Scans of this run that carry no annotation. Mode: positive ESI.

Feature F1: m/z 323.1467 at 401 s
# m/e|Relative intensity
323.143|100
162.140|9
199.157|9
249.066|8
321.201|8
249.087|7
235.961|7
289.033|6

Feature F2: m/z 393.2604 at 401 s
# m/e|Relative intensity
393.257|100
391.239|24
345.168|12
193.966|10
353.165|7
391.328|7
291.171|7
377.012|7
327.110|6
175.063|6

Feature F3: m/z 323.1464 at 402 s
# m/e|Relative intensity
323.144|100
304.946|14
190.993|12
284.082|11
266.008|11
170.943|10
189.113|8
249.111|8
257.051|7
321.240|7

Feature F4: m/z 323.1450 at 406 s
# m/e|Relative intensity
323.146|100
304.019|10
285.015|9
159.908|9
99.074|8
261.184|8
181.980|8
245.086|8
299.090|7
307.269|7

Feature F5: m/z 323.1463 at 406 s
# m/e|Relative intensity
323.150|100
109.094|13
224.996|12
238.108|12
133.099|11
285.061|9
178.095|8
285.204|8
143.090|7

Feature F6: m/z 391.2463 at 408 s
# m/e|Relative intensity
391.243|100
97.074|17
389.134|16
369.195|11
245.133|10
141.020|10
237.108|10
145.044|9
267.097|9
355.056|9

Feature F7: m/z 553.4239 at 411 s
# m/e|Relative intensity
553.427|100
147.116|29
278.211|24
171.109|24
369.294|19
285.218|18
197.129|15
209.134|15
183.108|14
535.419|14

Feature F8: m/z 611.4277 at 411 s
# m/e|Relative intensity
317.208|100
318.209|23
609.370|13
438.215|5
303.165|4
609.218|4
317.254|3
335.192|3

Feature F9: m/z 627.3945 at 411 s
# m/e|Relative intensity
333.173|100
351.186|88
315.161|43
334.170|14
352.188|12
625.262|9
315.121|8
369.196|8
351.227|8
326.190|7

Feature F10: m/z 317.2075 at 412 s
# m/e|Relative intensity
317.207|100
299.200|36
269.122|12
223.066|12
297.196|12
227.113|11
134.884|9
163.151|9
199.120|9
235.043|9

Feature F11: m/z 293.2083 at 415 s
# m/e|Relative intensity
293.210|100
277.140|14
156.033|13
221.116|12
223.136|12
121.067|11
197.016|11
268.029|11
286.100|11
105.031|10

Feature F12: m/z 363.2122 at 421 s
# m/e|Relative intensity
363.214|100
316.086|43
193.154|23
258.142|18
322.902|17
279.088|16
165.020|16
302.070|15
322.092|15
127.115|14

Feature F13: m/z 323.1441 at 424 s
# m/e|Relative intensity
323.143|100
287.115|16
201.963|11
223.988|11
251.206|11
236.088|10
179.049|9
288.057|9
75.043|8
289.094|8

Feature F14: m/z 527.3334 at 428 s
# m/e|Relative intensity
275.164|100
276.165|18
117.090|17
175.139|11
159.135|10
236.109|8
101.108|7
197.061|7
224.011|6
305.203|6

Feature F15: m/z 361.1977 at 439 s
# m/e|Relative intensity
361.198|100
305.135|10
359.219|8
163.073|4
286.180|3
344.088|3
359.113|3

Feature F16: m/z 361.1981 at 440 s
# m/e|Relative intensity
361.199|100
311.050|13
359.110|11
310.688|11
153.073|8
275.162|7

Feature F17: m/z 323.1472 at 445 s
# m/e|Relative intensity
296.031|100
321.243|76
199.130|73
256.966|62
209.102|58
153.096|53
177.041|53
239.932|53
217.156|51
81.069|49

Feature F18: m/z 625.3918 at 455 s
# m/e|Relative intensity
625.390|100
215.097|6
127.039|4
622.038|4
221.133|3
518.227|3
294.161|3
481.076|3
498.228|3
622.379|3

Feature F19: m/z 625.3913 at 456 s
# m/e|Relative intensity
625.390|100
199.091|16
273.074|15
174.060|15
540.529|15
332.049|14
217.153|12
607.242|12
463.152|10
408.981|10

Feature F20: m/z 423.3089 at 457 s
# m/e|Relative intensity
423.310|100
331.258|20
349.265|11
123.082|10
139.110|9
421.245|9
87.082|7
173.065|7
161.133|6
123.122|6

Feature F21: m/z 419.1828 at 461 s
# m/e|Relative intensity
419.183|100
231.127|15
268.082|14
297.167|14
399.718|14
359.217|13
360.892|13
291.163|10
236.989|9
352.183|9

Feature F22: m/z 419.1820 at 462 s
# m/e|Relative intensity
419.183|100
183.045|10
361.231|9
294.119|8
339.095|8
383.105|8
412.677|8
87.041|7
269.025|7
301.158|7

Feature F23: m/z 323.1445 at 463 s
# m/e|Relative intensity
323.144|100
83.084|21
217.180|20
273.961|19
252.157|18
301.116|16
314.705|15
242.124|15
303.236|15
95.049|14

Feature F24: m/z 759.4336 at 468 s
# m/e|Relative intensity
759.433|100
536.631|8
465.211|7
569.273|5
618.681|5
205.072|5
333.167|5
468.853|4
662.378|4
121.062|4

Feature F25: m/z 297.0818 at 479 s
# m/e|Relative intensity
225.041|100
283.028|85
281.052|57
282.046|54
195.124|50
266.997|49
227.027|47
281.191|46
135.114|33
269.006|32

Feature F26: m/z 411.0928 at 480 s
# m/e|Relative intensity
411.089|100
183.086|4
353.204|4
405.212|3
369.238|3
398.161|3
263.123|2
227.038|2
255.259|2
407.338|2

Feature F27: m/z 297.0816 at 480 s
# m/e|Relative intensity
283.050|100
266.997|96
258.963|51
281.051|51
283.026|51
265.019|49
281.020|42
109.062|38
278.215|36
279.153|36

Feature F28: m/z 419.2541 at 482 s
# m/e|Relative intensity
183.039|100
419.255|20
155.009|14
390.671|8
111.114|7
304.222|7
289.186|6
347.054|6
363.248|6
98.999|6

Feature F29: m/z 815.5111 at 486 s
# m/e|Relative intensity
815.508|100
811.560|6
287.147|5
552.308|5
187.071|5
257.147|5
674.728|5
678.745|4
271.157|4
435.230|4

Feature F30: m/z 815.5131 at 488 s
# m/e|Relative intensity
815.516|100
291.233|7
429.523|6
595.272|6
522.806|5
245.201|5
412.825|5
227.122|4
346.985|4
315.181|4

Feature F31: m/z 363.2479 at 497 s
# m/e|Relative intensity
363.248|100
361.185|15
350.709|10
303.376|10
218.043|9
226.058|9
361.219|8
342.936|8
233.070|8
285.100|8

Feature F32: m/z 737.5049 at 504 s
# m/e|Relative intensity
737.503|100
255.157|12
735.438|9
239.018|8
321.951|7
728.933|7
117.089|6
734.558|6
247.080|5
339.170|5

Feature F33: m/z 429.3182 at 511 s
# m/e|Relative intensity
429.316|100
347.176|13
371.126|10
374.198|9
317.173|8
382.360|8
386.145|8

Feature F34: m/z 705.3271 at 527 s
# m/e|Relative intensity
608.262|100
609.270|76
475.212|29
535.238|22
607.252|19
447.221|14
610.271|10
446.170|8
251.122|7
474.256|7

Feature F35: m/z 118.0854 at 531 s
# m/e|Relative intensity
118.084|100
76.924|5

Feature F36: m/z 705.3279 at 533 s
# m/e|Relative intensity
608.266|100
475.219|42
609.264|38
535.234|27
610.264|16
703.463|13
447.225|13
435.188|11
510.260|11
522.220|10

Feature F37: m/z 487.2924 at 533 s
# m/e|Relative intensity
375.171|100
487.290|91
263.045|71
319.110|67
431.236|39
376.166|32
339.287|13
149.000|12
214.136|9
376.225|9

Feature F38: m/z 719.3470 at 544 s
# m/e|Relative intensity
622.282|100
623.276|28
549.237|24
475.203|23
447.217|15
433.197|12
624.291|11
719.345|11
469.204|10
266.143|10

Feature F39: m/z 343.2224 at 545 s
# m/e|Relative intensity
343.226|100
319.101|12
180.020|6
328.102|6
202.888|5
118.970|5
300.853|5
174.920|5
323.154|4
269.174|4

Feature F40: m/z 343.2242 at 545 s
# m/e|Relative intensity
343.223|100
319.111|13
331.207|13
251.052|13
277.041|13
296.068|11
202.991|11
97.095|10
244.035|10
255.226|10

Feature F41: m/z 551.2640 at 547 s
# m/e|Relative intensity
551.264|100
435.214|11
446.207|7
533.258|7
534.252|7
271.153|6
460.219|6
463.222|5
393.211|5
495.280|4

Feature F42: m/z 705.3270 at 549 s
# m/e|Relative intensity
608.258|100
475.215|53
433.206|30
609.270|26
489.233|24
447.211|19
211.128|19
702.468|17
610.258|16
520.225|16

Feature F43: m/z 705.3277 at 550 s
# m/e|Relative intensity
608.261|100
609.272|51
475.212|27
434.193|14
610.269|13
353.122|12
549.243|12
431.093|11
390.809|11
518.227|11

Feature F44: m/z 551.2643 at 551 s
# m/e|Relative intensity
551.262|100
549.242|19
463.212|17
534.258|14
407.211|10
377.171|9
270.033|8
449.321|8
533.247|8
433.201|7

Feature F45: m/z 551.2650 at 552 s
# m/e|Relative intensity
551.265|100
549.252|25
461.218|13
322.129|12
450.193|12
374.171|11
533.265|10
419.222|9
391.209|8
433.205|8

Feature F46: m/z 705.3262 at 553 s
# m/e|Relative intensity
608.260|100
475.213|31
609.263|28
535.232|21
536.232|13
224.049|9
289.844|9
447.200|7
475.158|7
169.036|7

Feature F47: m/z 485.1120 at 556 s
# m/e|Relative intensity
485.115|100
236.951|8
288.137|6
410.112|6
381.192|6
325.112|6
374.133|6
221.047|6
436.948|5
287.003|5

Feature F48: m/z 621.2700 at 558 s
# m/e|Relative intensity
621.270|100
547.235|12
549.247|8
461.194|8
433.198|7
519.234|7
593.280|6
521.251|6
431.186|6
432.196|5

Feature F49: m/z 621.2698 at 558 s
# m/e|Relative intensity
621.267|100
593.274|8
547.233|8
521.248|7
519.240|7
433.204|7
432.186|6
447.217|5
549.257|5
548.239|4

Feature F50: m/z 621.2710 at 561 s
# m/e|Relative intensity
621.268|100
433.202|14
446.211|11
462.237|10
445.195|9
549.244|9
593.279|8
521.248|8
491.218|8
505.230|7

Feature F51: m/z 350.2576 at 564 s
# m/e|Relative intensity
350.259|100
331.213|20
83.097|12
313.270|11
85.094|11
239.234|11
313.208|11
181.158|10
304.977|8
149.008|8

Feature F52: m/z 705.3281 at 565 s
# m/e|Relative intensity
608.262|100
475.218|44
535.234|26
609.247|26
476.208|22
549.250|19
607.258|15
703.483|15
536.236|14
431.150|14

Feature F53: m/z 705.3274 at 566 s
# m/e|Relative intensity
608.260|100
609.266|39
535.233|29
475.209|27
447.221|18
703.482|15
417.190|11
477.194|9
548.255|8
476.228|8

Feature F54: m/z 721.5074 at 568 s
# m/e|Relative intensity
721.505|100
541.386|9
622.275|6
718.549|5
121.105|5
281.173|4
612.687|4
149.132|4
172.067|3
331.956|3

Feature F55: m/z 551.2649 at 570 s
# m/e|Relative intensity
551.262|100
533.252|25
435.217|15
460.222|12
534.253|11
421.199|9
446.206|9
431.183|9
435.251|8
493.227|8

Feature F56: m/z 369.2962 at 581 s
# m/e|Relative intensity
369.295|100
225.043|12
305.031|9
80.950|7
203.109|6
209.005|5
223.061|5
137.132|5
219.136|4

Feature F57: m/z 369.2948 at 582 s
# m/e|Relative intensity
369.294|100
260.095|13
353.887|11
117.060|10
300.010|10
255.230|8
208.031|7
207.028|6
216.001|6
333.265|5

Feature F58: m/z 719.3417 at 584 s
# m/e|Relative intensity
622.271|100
623.295|27
549.250|25
475.221|21
448.217|16
391.193|15
433.198|14
550.244|14
447.229|12
442.222|11

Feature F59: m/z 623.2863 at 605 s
# m/e|Relative intensity
623.291|100
531.230|15
605.278|14
551.260|13
559.231|12
406.215|11
476.219|11
475.221|10
433.169|10
461.200|10

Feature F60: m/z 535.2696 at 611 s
# m/e|Relative intensity
535.270|100
447.218|19
448.231|13
434.255|11
419.210|11
405.210|8
232.104|8
401.163|7
391.191|7
433.200|7

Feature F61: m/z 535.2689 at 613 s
# m/e|Relative intensity
535.269|100
447.217|8
448.216|6
420.225|5
433.203|5
435.248|5
434.237|5
419.222|4
507.276|3
461.222|3

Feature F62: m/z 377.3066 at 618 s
# m/e|Relative intensity
377.308|100
179.141|19
123.084|10
133.101|10
145.034|9
312.846|8
120.084|8
228.827|7
121.090|7
177.220|6

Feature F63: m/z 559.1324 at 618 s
# m/e|Relative intensity
559.129|100
373.295|9
333.106|8
375.074|7
223.058|6
517.752|6
557.058|6
357.076|5
525.241|5
363.174|5

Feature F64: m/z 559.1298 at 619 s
# m/e|Relative intensity
559.131|100
373.096|6
301.061|3
357.069|3
374.090|3
225.063|3
227.040|2
287.002|2
224.060|2
211.008|2

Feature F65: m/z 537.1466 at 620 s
# m/e|Relative intensity
355.070|100
371.105|97
285.009|97
225.040|87
223.062|78
299.062|64
266.998|53
535.269|40
265.017|30
356.074|29

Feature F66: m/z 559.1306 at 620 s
# m/e|Relative intensity
559.131|100
373.102|5
223.066|3
372.100|3
225.044|3
371.101|2
357.070|2
301.061|2
375.094|2
299.073|2

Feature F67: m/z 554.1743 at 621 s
# m/e|Relative intensity
371.100|100
223.061|76
355.065|72
225.042|65
299.058|32
372.099|30
297.082|29
285.007|28
357.065|27
224.061|17

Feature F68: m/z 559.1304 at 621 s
# m/e|Relative intensity
559.130|100
357.057|3
225.059|3
227.044|2
371.098|2
355.073|2
192.997|2
372.099|2
284.057|2
373.112|2

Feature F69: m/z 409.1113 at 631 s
# m/e|Relative intensity
409.112|100
381.055|6
232.985|6
140.982|4
327.186|3
260.812|3
360.873|3
407.178|3
384.102|3
333.908|3

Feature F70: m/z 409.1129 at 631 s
# m/e|Relative intensity
409.117|100
167.043|7
360.349|7
342.970|6
372.128|6
407.282|5
193.078|5

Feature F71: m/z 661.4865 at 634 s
# m/e|Relative intensity
661.489|100
533.393|11
410.703|9
179.137|8
551.328|8
603.942|8
556.788|8
534.179|7
327.073|6
598.385|6

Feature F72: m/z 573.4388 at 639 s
# m/e|Relative intensity
573.439|100
85.100|14
328.213|11
502.119|11
255.214|8
326.127|7
550.889|7
449.226|7
543.699|7
237.143|6

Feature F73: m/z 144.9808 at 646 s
# m/e|Relative intensity
121.965|100
144.979|57
131.961|28
123.960|13
121.996|4

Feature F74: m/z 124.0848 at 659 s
# m/e|Relative intensity
124.087|100
120.974|6
116.969|4

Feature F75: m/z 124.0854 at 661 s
# m/e|Relative intensity
124.086|100
115.961|6

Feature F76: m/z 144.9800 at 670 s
# m/e|Relative intensity
121.964|100
144.981|18
123.962|16
131.959|15
133.959|6
131.940|3

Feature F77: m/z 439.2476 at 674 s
# m/e|Relative intensity
439.249|100
353.177|17
226.048|12
437.349|9

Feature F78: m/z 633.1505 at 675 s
# m/e|Relative intensity
633.149|100
268.996|10
356.078|9
357.058|9
372.099|9
301.061|8
285.019|8
286.006|7
225.050|6
373.101|5

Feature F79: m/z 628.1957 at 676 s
# m/e|Relative intensity
299.059|100
223.061|88
355.070|78
371.099|70
372.100|56
297.081|53
226.044|50
356.068|44
225.044|42
224.066|35

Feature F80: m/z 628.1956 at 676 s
# m/e|Relative intensity
285.008|100
355.072|75
371.102|74
225.042|67
223.063|66
299.060|62
372.100|46
373.106|38
300.061|29
445.120|28

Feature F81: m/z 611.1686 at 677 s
# m/e|Relative intensity
223.064|100
355.073|81
371.098|75
285.009|74
299.062|65
225.043|49
356.065|45
372.096|39
267.000|35
224.064|34

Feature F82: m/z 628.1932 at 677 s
# m/e|Relative intensity
371.100|100
223.062|72
225.040|69
299.061|69
285.008|59
355.069|50
372.101|32
356.073|30
445.119|25
266.995|24

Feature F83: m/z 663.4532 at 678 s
# m/e|Relative intensity
663.460|100
495.259|85
551.329|85
439.200|63
607.389|40
440.205|32
383.139|28
552.332|27
251.052|26
496.274|25

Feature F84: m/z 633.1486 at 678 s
# m/e|Relative intensity
633.149|100
373.105|3
301.044|3
357.066|3
372.111|2
431.069|2
361.045|2
270.971|2
225.043|2
601.694|2

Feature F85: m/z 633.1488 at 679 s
# m/e|Relative intensity
633.149|100
561.417|7
631.046|7
509.389|6
375.100|6
359.074|5
359.864|5
225.028|5
270.086|5
373.089|5

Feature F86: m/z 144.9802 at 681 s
# m/e|Relative intensity
121.965|100
144.980|46
131.963|16
123.964|10
133.961|3

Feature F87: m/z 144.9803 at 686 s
# m/e|Relative intensity
121.964|100
144.981|33
131.960|10
84.956|5
123.961|5
133.955|3
90.935|3

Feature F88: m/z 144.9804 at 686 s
# m/e|Relative intensity
121.964|100
144.982|33
123.963|12
131.961|12
85.039|8

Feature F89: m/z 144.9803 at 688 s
# m/e|Relative intensity
121.964|100
144.981|38
131.963|23
123.963|8
133.962|3

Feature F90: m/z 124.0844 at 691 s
# m/e|Relative intensity
124.085|100
102.953|4
116.970|3

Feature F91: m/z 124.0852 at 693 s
# m/e|Relative intensity
124.086|100
83.060|6
108.035|4

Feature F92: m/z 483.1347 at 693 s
# m/e|Relative intensity
483.132|100
373.109|11
227.039|10
287.002|9
413.261|8
224.050|7
209.004|7
428.214|6
300.804|5
299.076|4

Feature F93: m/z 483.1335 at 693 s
# m/e|Relative intensity
483.133|100
241.103|7
430.825|7
299.082|6
403.756|6
147.053|5
337.111|5
372.113|5
357.074|5
373.733|5

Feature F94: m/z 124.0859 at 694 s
# m/e|Relative intensity
124.085|100
115.961|7

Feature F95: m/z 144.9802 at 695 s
# m/e|Relative intensity
121.964|100
144.979|48
131.959|33
123.961|11
127.018|4

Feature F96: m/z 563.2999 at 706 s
# m/e|Relative intensity
563.301|100
535.271|10
447.214|7
435.263|6
433.236|5
405.205|4
507.272|4
419.218|4
434.242|3
433.199|3

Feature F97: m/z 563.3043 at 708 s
# m/e|Relative intensity
563.304|100
447.212|15
419.228|12
535.266|10
493.251|8
435.265|6
433.205|6
419.303|6
519.245|6
435.217|5

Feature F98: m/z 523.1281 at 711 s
# m/e|Relative intensity
523.132|100
499.042|21
314.931|19
270.274|17
344.976|17
301.059|16
485.415|16
358.093|15
270.318|15
372.841|15

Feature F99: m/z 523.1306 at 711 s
# m/e|Relative intensity
523.130|100
184.880|9
495.831|8
458.808|8
313.263|8
237.098|7
431.090|7
224.157|7
225.134|7
270.132|7

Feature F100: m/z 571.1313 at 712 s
# m/e|Relative intensity
571.134|100
544.099|4
543.114|3
555.529|3
505.111|3
438.763|2
302.146|2
554.542|2
219.968|2
469.255|2

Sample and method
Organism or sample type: Citrus sinensis
Mass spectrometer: maXis 4G
Study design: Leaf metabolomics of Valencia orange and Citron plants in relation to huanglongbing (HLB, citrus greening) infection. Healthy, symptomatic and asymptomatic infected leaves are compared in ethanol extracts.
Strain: Valencia orange
Extract: ethanol
Material: leaf
Study: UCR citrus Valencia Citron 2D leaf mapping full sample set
